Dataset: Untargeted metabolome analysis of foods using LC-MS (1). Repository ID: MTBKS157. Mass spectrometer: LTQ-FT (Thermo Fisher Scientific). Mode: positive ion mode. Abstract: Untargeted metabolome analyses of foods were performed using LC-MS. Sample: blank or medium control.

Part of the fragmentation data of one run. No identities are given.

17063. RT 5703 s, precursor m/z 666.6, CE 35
```text
- 176.3 / 0.157
- 193.2 / 0.316
- 321.8 / 0.290
- 333.2 / 0.248
- 398.0 / 0.238
- 530.8 / 0.157
- 535.7 / 0.364
- 579.7 / 0.231
- 585.6 / 0.424
- 634.7 / 0.455
- 635.4 / 0.462
- 648.9 / 1.000
```

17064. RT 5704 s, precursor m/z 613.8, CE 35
```text
- 197.0 / 0.264
- 267.1 / 0.088
- 285.1 / 0.277
- 297.0 / 0.114
- 319.2 / 0.145
- 369.1 / 0.088
- 568.4 / 0.323
- 571.9 / 0.179
- 585.3 / 0.065
- 595.2 / 1.000
- 597.0 / 0.312
```

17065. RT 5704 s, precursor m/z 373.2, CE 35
```text
- 177.3 / 0.180
- 197.1 / 0.050
- 200.9 / 0.053
- 209.3 / 0.053
- 211.9 / 0.108
- 235.9 / 0.065
- 242.9 / 0.065
- 251.0 / 0.151
- 253.1 / 0.087
- 255.1 / 0.030
- 265.3 / 0.041
- 279.3 / 0.022
- 281.2 / 0.256
- 309.4 / 0.035
- 337.2 / 0.162
- 342.1 / 0.108
- 355.2 / 1.000
```

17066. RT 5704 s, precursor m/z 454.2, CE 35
```text
- 139.2 / 0.279
- 173.1 / 0.200
- 173.8 / 0.158
- 229.1 / 0.142
- 299.0 / 0.140
- 320.8 / 0.214
- 333.4 / 0.185
- 348.2 / 0.275
- 353.4 / 0.133
- 362.7 / 0.283
- 364.1 / 0.196
- 391.3 / 0.240
- 412.6 / 0.138
- 418.0 / 0.382
- 418.8 / 0.313
- 435.5 / 0.650
- 436.3 / 1.000
- 437.4 / 0.279
```

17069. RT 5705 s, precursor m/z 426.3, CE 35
```text
- 135.0 / 0.150
- 242.1 / 0.077
- 281.1 / 0.088
- 298.5 / 0.185
- 307.6 / 0.104
- 332.1 / 0.174
- 339.2 / 0.197
- 357.0 / 0.130
- 380.3 / 0.106
- 385.1 / 0.073
- 389.3 / 0.073
- 390.7 / 0.238
- 395.1 / 0.079
- 396.4 / 0.116
- 398.0 / 0.076
- 406.5 / 0.081
- 408.1 / 1.000
- 409.5 / 0.102
```

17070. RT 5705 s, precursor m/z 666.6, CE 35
```text
- 514.4 / 0.947
- 592.0 / 0.345
- 625.2 / 0.430
- 628.9 / 0.575
- 648.5 / 0.494
- 649.6 / 1.000
```

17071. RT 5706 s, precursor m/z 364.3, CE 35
```text
- 128.9 / 0.257
- 177.9 / 0.150
- 193.0 / 0.093
- 211.1 / 0.264
- 217.1 / 0.235
- 228.9 / 0.158
- 241.1 / 0.089
- 258.3 / 0.118
- 280.3 / 0.082
- 308.0 / 0.160
- 319.4 / 0.558
- 320.1 / 0.129
- 323.2 / 0.095
- 329.1 / 0.185
- 345.8 / 0.139
- 347.1 / 1.000
```

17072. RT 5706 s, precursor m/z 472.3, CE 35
```text
- 141.3 / 0.198
- 162.7 / 0.371
- 183.2 / 0.236
- 255.2 / 0.246
- 279.4 / 0.308
- 284.0 / 0.221
- 297.5 / 0.294
- 330.6 / 0.296
- 345.1 / 0.236
- 395.4 / 0.272
- 405.1 / 0.139
- 419.0 / 0.532
- 425.3 / 0.200
- 430.8 / 0.182
- 431.5 / 0.307
- 436.7 / 1.000
- 453.9 / 0.456
- 455.1 / 0.629
```

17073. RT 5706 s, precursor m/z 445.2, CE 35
```text
- 177.7 / 0.288
- 198.2 / 0.410
- 199.3 / 0.170
- 237.2 / 0.192
- 267.2 / 0.242
- 279.2 / 0.230
- 283.0 / 0.180
- 303.1 / 0.171
- 305.2 / 0.277
- 313.4 / 0.177
- 329.4 / 0.405
- 338.8 / 0.219
- 395.0 / 0.223
- 400.5 / 0.205
- 412.5 / 0.323
- 413.2 / 0.237
- 426.9 / 0.895
- 429.1 / 1.000
```

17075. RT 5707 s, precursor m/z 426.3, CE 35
```text
- 169.0 / 0.790
- 212.9 / 0.194
- 249.3 / 0.198
- 281.4 / 0.353
- 309.1 / 0.188
- 348.5 / 0.499
- 354.3 / 0.467
- 376.7 / 0.914
- 377.7 / 0.307
- 379.1 / 0.475
- 380.1 / 0.399
- 382.2 / 0.250
- 383.0 / 0.300
- 385.0 / 0.273
- 403.3 / 0.255
- 406.2 / 0.537
- 408.3 / 1.000
- 409.1 / 0.535
```

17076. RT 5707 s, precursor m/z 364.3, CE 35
```text
- 116.9 / 0.174
- 151.1 / 0.203
- 153.1 / 0.107
- 185.0 / 0.321
- 191.9 / 0.169
- 207.4 / 1.000
- 240.4 / 0.259
- 241.1 / 0.389
- 295.2 / 0.107
- 296.6 / 0.255
- 318.9 / 0.367
- 319.9 / 0.711
- 322.6 / 0.539
- 329.1 / 0.710
- 333.3 / 0.178
- 344.8 / 0.168
- 346.1 / 0.711
- 347.2 / 0.973
```

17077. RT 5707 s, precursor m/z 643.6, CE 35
```text
- 251.0 / 0.182
- 299.2 / 0.394
- 309.4 / 0.303
- 319.6 / 0.425
- 323.2 / 0.337
- 359.5 / 1.000
- 508.5 / 0.525
- 525.6 / 0.526
- 562.7 / 0.781
- 580.5 / 0.115
- 599.8 / 0.290
- 608.2 / 0.490
- 612.8 / 0.195
- 626.4 / 0.380
- 643.8 / 0.851
```
